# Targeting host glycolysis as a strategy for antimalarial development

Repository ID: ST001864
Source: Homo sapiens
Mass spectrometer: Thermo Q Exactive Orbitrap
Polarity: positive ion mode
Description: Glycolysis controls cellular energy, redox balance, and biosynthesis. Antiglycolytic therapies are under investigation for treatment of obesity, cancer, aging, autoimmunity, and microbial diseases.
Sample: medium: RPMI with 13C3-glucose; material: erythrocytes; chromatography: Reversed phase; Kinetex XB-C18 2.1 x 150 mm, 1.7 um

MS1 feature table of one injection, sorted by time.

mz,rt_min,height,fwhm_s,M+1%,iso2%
129.935,0.61,6.5e4,32,-,-
234.956,0.61,6.5e4,7,-,-
173.960,0.61,6.2e4,5,-,-
171.959,0.61,6.0e4,28,-,-
101.509,0.61,5.4e4,8,-,-
217.954,0.61,5.4e4,7,-,-
201.123,0.61,5.1e4,7,-,-
148.944,0.61,5.0e4,5,-,-
329.005,0.61,4.7e4,5,-,-
136.105,0.63,6.6e4,52,-,-
198.925,0.63,6.3e4,5,-,-
99.014,0.65,7.9e4,17,-,-
131.123,0.65,5.3e4,10,-,-
97.514,0.66,8.4e4,5,-,-
129.054,0.67,7.0e4,6,-,-
114.965,0.67,6.3e4,24,-,-
175.112,0.67,5.5e4,15,-,-
193.144,0.69,5.2e4,7,-,-
155.118,0.69,5.0e4,17,-,-
110.911,0.70,5.2e4,3,-,-
229.216,0.70,5.1e4,5,-,-
89.507,0.71,1.3e5,33,-,-
392.287,0.71,5.9e4,5,-,-
114.967,0.72,6.4e4,23,-,-
255.232,0.72,5.9e4,7,-,-
236.209,0.72,5.9e4,9,-,-
163.050,0.72,5.1e4,8,-,-
87.064,0.72,4.5e4,7,-,-
129.055,0.74,6.4e4,5,-,-
79.015,0.75,6.7e4,5,-,-
327.008,0.75,5.5e4,8,-,-
109.077,0.77,5.6e4,9,-,-
128.115,0.77,5.1e4,10,-,-
102.064,0.77,4.7e4,8,-,-
236.957,0.78,6.2e4,19,-,-
173.117,0.78,5.1e4,10,-,-
129.055,0.83,6.1e4,3,-,-
153.938,0.84,5.4e4,6,-,-
101.509,0.85,5.5e4,12,-,-
108.518,0.86,8.8e4,23,-,-
156.966,0.87,2.5e5,37,-,-
153.956,0.87,2.4e5,20,-,-
90.948,0.87,1.7e5,29,-,-
118.943,0.87,1.7e5,30,-,-
188.071,0.87,1.6e5,20,-,-
303.884,0.87,1.4e5,33,-,-
126.956,0.87,1.4e5,29,-,-
195.949,0.87,1.2e5,24,-,-
98.962,0.87,1.1e5,26,-,-
118.968,0.87,1.1e5,28,-,-
154.942,0.87,1.0e5,15,-,-
89.941,0.87,1.0e5,33,-,-
210.933,0.87,9.8e4,27,-,-
181.951,0.87,9.6e4,38,-,-
159.962,0.87,9.6e4,28,-,-
136.953,0.87,9.2e4,32,-,-
172.953,0.87,9.1e4,15,-,-
144.982,0.87,8.7e4,39,-,-
258.887,0.87,8.3e4,12,-,-
130.933,0.87,7.7e4,50,-,-
215.912,0.87,7.7e4,5,-,-
205.097,0.87,7.6e4,11,-,-
275.889,0.87,7.5e4,29,-,-
100.015,0.87,7.0e4,7,-,-
257.247,0.87,7.0e4,4,-,-
155.975,0.87,7.0e4,39,-,-
177.957,0.87,6.4e4,20,-,-
121.967,0.87,6.2e4,8,-,-
71.086,0.87,6.1e4,6,-,-
129.952,0.87,5.7e4,4,-,-
202.988,0.87,5.7e4,9,-,-
241.216,0.87,5.4e4,8,-,-
156.066,0.87,5.1e4,10,-,-
159.965,0.88,1.1e5,24,-,-
204.967,0.88,1.0e5,26,-,-
72.938,0.88,9.5e4,34,-,-
100.080,0.88,6.1e4,16,-,-
112.018,0.89,1.7e5,30,-,-
117.960,0.89,1.6e5,28,-,-
227.983,0.89,8.5e4,27,-,-
195.994,0.89,6.9e4,37,-,-
131.123,0.89,6.8e4,6,-,-
99.014,0.89,6.4e4,8,-,-
120.024,0.89,5.7e4,12,-,-
158.986,0.89,5.2e4,8,-,-
154.061,0.89,5.0e4,7,-,-
133.975,0.91,1.0e5,30,-,-
98.014,0.91,8.4e4,25,-,-
128.971,0.91,8.2e4,25,-,-
175.108,0.91,5.7e4,17,-,-
156.991,0.92,1.3e5,29,-,-
112.967,0.92,1.1e5,28,-,-
186.981,0.94,2.7e5,26,-,-
201.008,0.94,1.1e5,30,-,-
94.975,0.95,2.9e5,4,-,-
153.016,0.95,2.3e5,3,-,-
251.829,0.95,2.2e5,7,-,-
184.970,0.95,2.0e5,4,-,-
101.978,0.95,1.9e5,3,-,-
97.512,0.95,1.2e5,5,-,-
96.972,0.95,1.1e5,3,-,-
193.048,0.95,1.0e5,3,-,-
186.061,0.96,2.9e5,5,-,-
112.539,0.96,2.9e5,5,-,-
146.996,0.96,2.8e5,5,-,-
250.961,0.96,2.8e5,4,-,-
203.007,0.96,2.6e5,5,-,-
207.986,0.96,2.6e5,5,-,-
184.030,0.96,2.4e5,3,-,-
252.884,0.96,2.0e5,3,-,-
71.532,0.96,2.0e5,8,-,-
264.910,0.96,1.8e5,3,-,-
141.983,0.96,1.8e5,30,-,-
74.034,0.96,1.5e5,5,-,-
176.032,0.96,1.5e5,4,-,-
170.066,0.96,1.4e5,3,-,-
254.881,0.96,1.4e5,3,-,-
198.926,0.96,1.4e5,3,-,-
149.030,0.96,1.4e5,4,-,-
177.025,0.96,1.4e5,3,-,-
163.965,0.96,1.3e5,28,-,-
79.538,0.96,1.3e5,3,-,-
92.026,0.96,1.1e5,3,-,-
181.988,0.96,1.1e5,6,-,-
91.028,0.96,1.1e5,12,-,-
198.209,0.96,1.1e5,5,-,-
120.981,0.96,1.1e5,5,-,-
103.051,0.96,1.0e5,9,-,-
184.961,0.96,9.4e4,27,-,-
293.971,0.96,8.4e4,3,-,-
77.009,0.97,2.7e5,6,-,-
210.952,0.97,2.7e5,3,-,-
168.445,0.97,2.7e5,7,-,-
142.035,0.97,2.6e5,5,-,-
108.558,0.97,2.2e5,5,-,-
84.038,0.97,2.1e5,7,-,-
174.025,0.97,2.0e5,6,-,-
98.551,0.97,1.9e5,5,-,-
160.046,0.97,1.6e5,5,-,-
137.012,0.97,1.6e5,5,-,-
161.030,0.97,1.5e5,3,-,-
165.051,0.97,1.4e5,4,-,-
114.988,0.97,1.3e5,3,-,-
101.532,0.97,1.2e5,4,-,-
172.046,0.97,1.2e5,3,-,-
239.897,0.97,1.2e5,3,-,-
235.966,0.97,1.1e5,3,-,-
221.931,0.97,1.1e5,3,-,-
186.634,0.97,1.1e5,4,-,-
244.947,0.98,2.4e5,5,-,-
85.089,0.98,2.4e5,7,-,-
249.926,0.98,1.3e5,4,-,-
95.546,0.98,1.2e5,5,-,-
89.546,0.98,1.2e5,5,-,-
239.967,0.98,1.0e5,3,-,-
192.062,0.99,2.3e5,7,-,-
93.603,0.99,2.0e5,7,-,-
216.951,0.99,1.6e5,5,-,-
286.958,0.99,1.3e5,4,-,-
159.149,0.99,1.2e5,5,-,-
102.116,0.99,1.2e5,5,-,-
115.012,0.99,1.1e5,3,-,-
114.559,0.99,1.1e5,7,-,-
80.949,1.01,2.1e5,3,-,-
213.146,1.01,1.3e5,9,-,-
229.155,1.01,1.1e5,6,-,-
268.960,1.02,2.8e5,4,-,-
334.911,1.02,2.5e5,5,-,-
201.072,1.02,1.7e5,5,-,-
386.925,1.02,1.0e5,3,-,-
291.976,1.02,1.0e5,3,-,-
92.542,1.02,8.9e4,4,-,-
196.878,1.02,7.8e4,7,-,-
318.937,1.03,2.7e5,4,-,-
232.897,1.03,2.2e5,5,-,-
217.047,1.03,2.0e5,12,-,-
250.868,1.03,1.9e5,6,-,-
123.595,1.03,1.9e5,9,-,-
185.115,1.03,1.7e5,12,-,-
402.899,1.03,1.6e5,3,-,-
223.054,1.03,1.1e5,4,-,-
350.886,1.03,1.0e5,3,-,-
486.861,1.03,1.0e5,3,-,-
418.873,1.03,9.8e4,3,-,-
177.996,1.03,9.0e4,3,-,-
554.848,1.03,7.9e4,3,-,-
220.930,1.04,2.4e5,5,-,-
340.932,1.04,2.0e5,5,-,-
112.087,1.04,1.8e5,9,-,-
408.919,1.04,1.3e5,3,-,-
129.053,1.04,1.2e5,12,-,-
384.845,1.04,9.3e4,4,-,-
510.852,1.04,9.2e4,3,-,-
660.803,1.05,2.4e5,5,-,-
576.842,1.05,2.1e5,5,-,-
526.827,1.05,1.4e5,4,-,-
560.868,1.05,1.3e5,3,-,-
468.807,1.05,1.3e5,5,-,-
358.903,1.05,1.0e5,3,-,-
542.801,1.05,1.0e5,4,-,-
712.817,1.05,9.4e4,3,-,-
152.947,1.05,8.9e4,3,-,-
233.021,1.05,8.5e4,6,-,-
608.790,1.06,2.8e5,5,-,-
592.816,1.06,2.7e5,5,-,-
540.803,1.06,2.7e5,5,-,-
676.778,1.06,2.4e5,5,-,-
492.881,1.06,1.8e5,4,-,-
404.828,1.06,1.8e5,5,-,-
644.830,1.06,1.7e5,5,-,-
744.765,1.06,1.7e5,5,-,-
728.791,1.06,1.6e5,4,-,-
760.739,1.06,1.4e5,4,-,-
828.726,1.06,1.4e5,4,-,-
474.813,1.06,1.4e5,5,-,-
812.752,1.06,1.4e5,3,-,-
484.781,1.06,1.3e5,6,-,-
610.788,1.06,1.2e5,3,-,-
594.814,1.06,1.1e5,3,-,-
678.775,1.06,1.0e5,3,-,-
488.791,1.06,9.8e4,3,-,-
844.699,1.06,9.0e4,3,-,-
135.003,1.06,7.8e4,3,-,-
336.844,1.07,2.0e5,5,-,-
624.765,1.07,1.8e5,5,-,-
692.752,1.07,1.7e5,5,-,-
734.811,1.07,1.5e5,5,-,-
400.819,1.07,1.3e5,6,-,-
556.778,1.07,1.3e5,4,-,-
174.061,1.07,1.3e5,7,-,-
106.027,1.07,1.0e5,7,-,-
552.768,1.07,1.0e5,5,-,-
796.778,1.07,1.0e5,3,-,-
708.727,1.07,9.6e4,3,-,-
416.793,1.08,1.2e5,5,-,-
704.716,1.08,1.2e5,5,-,-
280.818,1.08,1.1e5,5,-,-
500.754,1.08,1.1e5,4,-,-
568.742,1.08,1.0e5,4,-,-
620.756,1.08,9.2e4,5,-,-
616.809,1.09,2.5e5,5,-,-
362.926,1.09,1.9e5,6,-,-
138.032,1.09,1.8e5,9,-,-
169.095,1.09,1.6e5,8,-,-
772.701,1.09,1.5e5,5,-,-
756.727,1.09,1.5e5,4,-,-
229.120,1.09,1.3e5,7,-,-
688.741,1.09,1.3e5,5,-,-
167.079,1.09,1.1e5,6,-,-
740.752,1.09,1.1e5,3,-,-
188.052,1.09,9.5e4,5,-,-
672.767,1.09,9.2e4,4,-,-
774.701,1.09,8.8e4,3,-,-
344.984,1.10,2.9e5,5,-,-
514.875,1.10,2.8e5,5,-,-
542.731,1.10,2.8e5,3,-,-
884.667,1.10,2.6e5,5,-,-
126.921,1.10,2.6e5,5,-,-
666.824,1.10,2.6e5,5,-,-
762.667,1.10,2.5e5,4,-,-
171.053,1.10,2.4e5,6,-,-
832.652,1.10,2.3e5,3,-,-
231.988,1.10,2.3e5,5,-,-
108.949,1.10,2.3e5,6,-,-
768.758,1.10,2.2e5,5,-,-
818.773,1.10,2.1e5,5,-,-
153.100,1.10,2.1e5,8,-,-
360.957,1.10,1.8e5,5,-,-
514.780,1.10,1.8e5,4,-,-
612.717,1.10,1.7e5,4,-,-
201.089,1.10,1.6e5,8,-,-
764.666,1.10,1.6e5,4,-,-
898.642,1.10,1.6e5,3,-,-
498.806,1.10,1.6e5,4,-,-
684.797,1.10,1.5e5,5,-,-
284.137,1.10,1.4e5,3,-,-
210.882,1.10,1.4e5,4,-,-
376.806,1.10,1.4e5,3,-,-
544.729,1.10,1.3e5,3,-,-
580.894,1.10,1.3e5,3,-,-
582.767,1.10,1.3e5,3,-,-
694.680,1.10,1.3e5,3,-,-
276.996,1.10,1.2e5,4,-,-
836.745,1.10,1.2e5,3,-,-
240.165,1.10,1.1e5,9,-,-
722.732,1.10,1.1e5,3,-,-
748.738,1.10,1.1e5,3,-,-
199.048,1.10,1.0e5,5,-,-
564.920,1.10,1.0e5,3,-,-
788.675,1.10,9.5e4,3,-,-
165.089,1.10,9.2e4,7,-,-
856.662,1.10,8.7e4,3,-,-
749.738,1.10,8.2e4,3,-,-
219.083,1.11,2.7e5,7,-,-
166.951,1.11,2.5e5,5,-,-
178.059,1.11,2.2e5,8,-,-
249.052,1.11,2.2e5,8,-,-
176.936,1.11,1.6e5,5,-,-
387.006,1.11,1.5e5,4,-,-
371.032,1.11,1.3e5,3,-,-
288.165,1.11,1.3e5,8,-,-
200.041,1.11,1.2e5,9,-,-
183.053,1.11,9.0e4,5,-,-
229.084,1.11,8.3e4,5,-,-
253.120,1.13,2.6e5,10,-,-
220.106,1.13,2.4e5,3,-,-
325.177,1.13,2.0e5,8,-,-
395.205,1.13,1.6e5,3,-,-
194.033,1.13,1.3e5,6,-,-
231.099,1.13,1.2e5,8,-,-
183.074,1.13,1.0e5,5,-,-
187.073,1.14,2.0e5,9,-,-
176.116,1.14,1.7e5,9,-,-
122.072,1.14,1.4e5,10,-,-
158.092,1.15,2.8e5,3,-,-
237.146,1.15,2.8e5,12,-,-
244.111,1.16,2.8e5,3,-,-
99.056,1.16,2.0e5,3,-,-
113.060,1.17,2.8e5,3,-,-
99.045,1.17,2.7e5,3,-,-
127.076,1.17,2.3e5,3,-,-
242.099,1.17,1.9e5,3,-,-
72.057,1.17,1.7e5,3,-,-
340.122,1.18,2.9e5,3,-,-
100.510,1.18,2.8e5,5,-,-
216.063,1.18,2.8e5,3,-,-
223.097,1.18,2.7e5,3,-,-
143.107,1.18,2.7e5,3,-,-
124.040,1.18,2.5e5,3,-,-
99.081,1.18,2.4e5,3,-,-
139.112,1.19,2.7e5,3,-,-
141.066,1.19,2.5e5,3,-,-
126.055,1.20,2.9e5,4,-,-
245.113,1.20,2.6e5,2,-,-
226.030,1.24,2.6e5,11,-,-
118.065,1.24,2.4e5,4,-,-
227.028,1.24,1.7e5,9,-,-
217.105,1.26,2.6e5,6,-,-
768.537,1.27,2.3e5,4,-,-
417.054,1.27,1.8e5,2,-,-
391.024,1.28,1.9e5,4,-,-
297.963,1.28,1.8e5,15,-,-
192.962,1.29,1.8e5,11,-,-
227.034,1.30,1.7e5,6,-,-
350.982,1.30,1.3e5,3,-,-
395.015,1.31,2.3e5,7,-,-
186.991,1.31,1.8e5,9,-,-
351.940,1.31,1.8e5,4,-,-
273.969,1.31,1.8e5,6,-,-
395.292,1.31,1.8e5,4,-,-
262.952,1.31,1.1e5,3,-,-
65.002,1.33,2.3e5,16,-,-
181.969,1.33,2.0e5,11,-,-
250.927,1.33,2.0e5,11,-,-
273.999,1.33,1.9e5,7,-,-
166.967,1.33,1.5e5,7,-,-
160.031,1.33,1.5e5,11,-,-
232.956,1.33,1.4e5,7,-,-
263.954,1.34,1.6e5,10,-,-
257.963,1.35,2.0e5,15,-,-
161.495,1.37,2.2e5,6,-,-
182.977,1.37,1.8e5,6,-,-
323.945,1.37,1.7e5,5,-,-
152.947,1.37,1.5e5,9,-,-
207.969,1.37,1.4e5,11,-,-
138.501,1.38,1.7e5,5,-,-
182.944,1.39,1.5e5,9,-,-
232.961,1.41,1.3e5,6,-,-
166.946,1.42,1.2e5,6,-,-
191.066,1.43,2.9e5,8,-,-
227.957,1.43,1.5e5,6,-,-
203.052,1.44,2.9e5,3,-,-
134.979,1.44,2.6e5,4,-,-
72.081,1.44,1.6e5,3,-,-
233.078,1.44,1.5e5,16,-,-
217.970,1.45,2.6e5,6,-,-
306.130,1.45,1.4e5,4,-,-
148.956,1.46,2.9e5,9,-,-
146.961,1.46,2.7e5,3,-,-
135.927,1.46,2.4e5,5,-,-
274.975,1.47,1.1e5,3,-,-
327.991,1.48,2.4e5,4,-,-
248.932,1.48,2.3e5,5,-,-
292.959,1.48,1.1e5,8,-,-
283.897,1.49,2.1e5,6,-,-
281.900,1.50,2.3e5,10,-,-
353.929,1.50,1.3e5,3,-,-
251.185,1.51,6.1e4,4,-,-
122.060,1.52,9.8e4,4,-,-
198.957,1.53,2.3e5,9,-,-
74.097,1.53,2.1e5,8,-,-
79.502,1.54,2.4e5,15,-,-
221.948,1.54,2.3e5,9,-,-
340.871,1.55,2.3e5,9,-,-
128.933,1.55,9.2e4,10,-,-
303.883,1.55,7.8e4,8,-,-
253.990,1.56,2.8e5,9,-,-
205.097,1.56,2.7e5,7,-,-
76.999,1.56,2.2e5,4,-,-
301.141,1.56,2.0e5,5,-,-
